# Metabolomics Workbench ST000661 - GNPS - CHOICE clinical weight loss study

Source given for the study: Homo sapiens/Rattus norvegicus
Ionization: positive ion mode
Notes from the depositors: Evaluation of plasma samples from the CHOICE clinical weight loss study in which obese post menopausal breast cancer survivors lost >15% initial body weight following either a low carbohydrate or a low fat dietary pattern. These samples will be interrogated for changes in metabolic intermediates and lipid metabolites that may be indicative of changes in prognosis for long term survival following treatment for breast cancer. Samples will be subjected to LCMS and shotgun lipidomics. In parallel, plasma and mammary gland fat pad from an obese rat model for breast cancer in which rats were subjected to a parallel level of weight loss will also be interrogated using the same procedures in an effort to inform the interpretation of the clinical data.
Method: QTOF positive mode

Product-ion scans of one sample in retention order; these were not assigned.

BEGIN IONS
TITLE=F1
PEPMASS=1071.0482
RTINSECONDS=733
1067.603 5
1053.983 21
825.774 3
799.756 6
797.740 100
773.741 96
771.724 50
769.708 15
603.534 31
601.519 6
577.517 4
575.504 78
END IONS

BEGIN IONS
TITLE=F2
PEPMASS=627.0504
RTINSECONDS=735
627.055 26
609.050 38
584.946 4
461.043 2
450.977 15
433.031 92
411.049 3
393.038 34
353.041 9
348.872 4
239.001 100
217.018 11
END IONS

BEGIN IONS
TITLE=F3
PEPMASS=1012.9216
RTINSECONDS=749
1012.921 100
1009.709 1
995.900 5
927.739 1
901.732 1
819.045 2
715.661 15
714.645 1
713.645 10
629.550 1
604.537 1
603.534 1
602.523 1
601.519 11
599.501 3
584.540 7
429.374 1
165.092 2
END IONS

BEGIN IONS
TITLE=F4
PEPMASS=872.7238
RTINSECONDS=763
870.007 2
855.746 26
837.735 2
601.520 14
599.505 59
577.520 4
575.505 100
573.489 15
263.238 3
END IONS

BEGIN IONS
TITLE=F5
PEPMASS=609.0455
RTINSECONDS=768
609.046 17
393.036 100
217.018 13
END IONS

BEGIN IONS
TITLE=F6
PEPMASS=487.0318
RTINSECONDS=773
487.036 12
445.029 9
427.012 100
366.950 5
342.911 2
340.902 2
324.907 26
293.001 3
232.981 20
148.889 3
146.872 6
END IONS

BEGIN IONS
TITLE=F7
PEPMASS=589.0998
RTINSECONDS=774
589.103 10
395.073 100
201.044 45
END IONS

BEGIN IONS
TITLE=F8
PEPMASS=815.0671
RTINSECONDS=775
815.073 49
797.062 71
621.041 99
603.031 100
445.026 5
427.014 50
324.908 5
232.985 2
END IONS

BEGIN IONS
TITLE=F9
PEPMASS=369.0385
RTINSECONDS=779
369.040 100
351.018 5
326.993 31
308.984 10
308.971 6
266.937 7
224.887 5
206.883 7
195.037 54
193.021 34
182.840 6
175.012 10
156.998 21
152.987 6
132.962 12
130.983 6
128.966 5
116.968 28
END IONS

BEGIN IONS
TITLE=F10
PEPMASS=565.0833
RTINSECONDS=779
565.084 8
371.056 100
353.045 3
329.008 15
310.997 5
268.950 3
195.036 25
116.969 3
END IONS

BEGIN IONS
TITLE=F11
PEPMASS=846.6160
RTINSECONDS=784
846.624 60
661.615 100
601.519 6
575.503 4
573.491 4
549.488 8
547.476 5
END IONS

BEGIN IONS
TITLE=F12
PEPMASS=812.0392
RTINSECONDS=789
812.035 24
618.187 2
618.006 100
617.175 2
575.959 3
531.895 4
515.903 4
441.989 11
END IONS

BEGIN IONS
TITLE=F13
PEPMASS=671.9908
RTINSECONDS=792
671.992 33
636.016 39
618.008 59
477.962 15
441.988 100
371.875 4
339.883 7
195.035 4
END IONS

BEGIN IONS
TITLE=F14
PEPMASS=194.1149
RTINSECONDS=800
194.118 100
176.106 5
158.012 9
157.999 3
148.111 2
135.090 4
135.045 59
129.971 4
116.969 48
114.953 5
108.928 8
107.050 21
98.976 6
90.917 5
88.940 3
77.042 1
58.069 3
END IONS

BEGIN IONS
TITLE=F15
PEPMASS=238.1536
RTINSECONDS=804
238.154 96
221.154 17
196.170 11
196.145 56
196.108 11
196.075 10
196.041 100
195.036 27
154.096 13
154.058 11
136.933 10
134.978 11
117.971 85
116.968 100
112.051 13
88.938 15
84.084 16
83.058 8
END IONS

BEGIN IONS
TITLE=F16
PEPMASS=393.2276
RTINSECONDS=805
376.259 18
374.988 10
332.988 7
310.168 8
309.192 10
293.009 11
292.198 9
272.975 10
272.906 10
232.982 26
199.144 21
196.039 14
195.034 78
179.082 8
149.024 100
134.979 7
116.970 25
115.078 8
END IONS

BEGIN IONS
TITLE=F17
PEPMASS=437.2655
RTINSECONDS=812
437.267 56
377.015 15
376.965 40
355.075 24
332.926 19
256.965 61
195.036 100
116.969 25
59.063 56
END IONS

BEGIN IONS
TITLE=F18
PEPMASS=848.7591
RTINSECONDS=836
848.772 100
831.767 1
786.880 1
663.616 6
603.533 6
577.513 6
575.504 42
551.506 20
549.489 11
547.466 1
END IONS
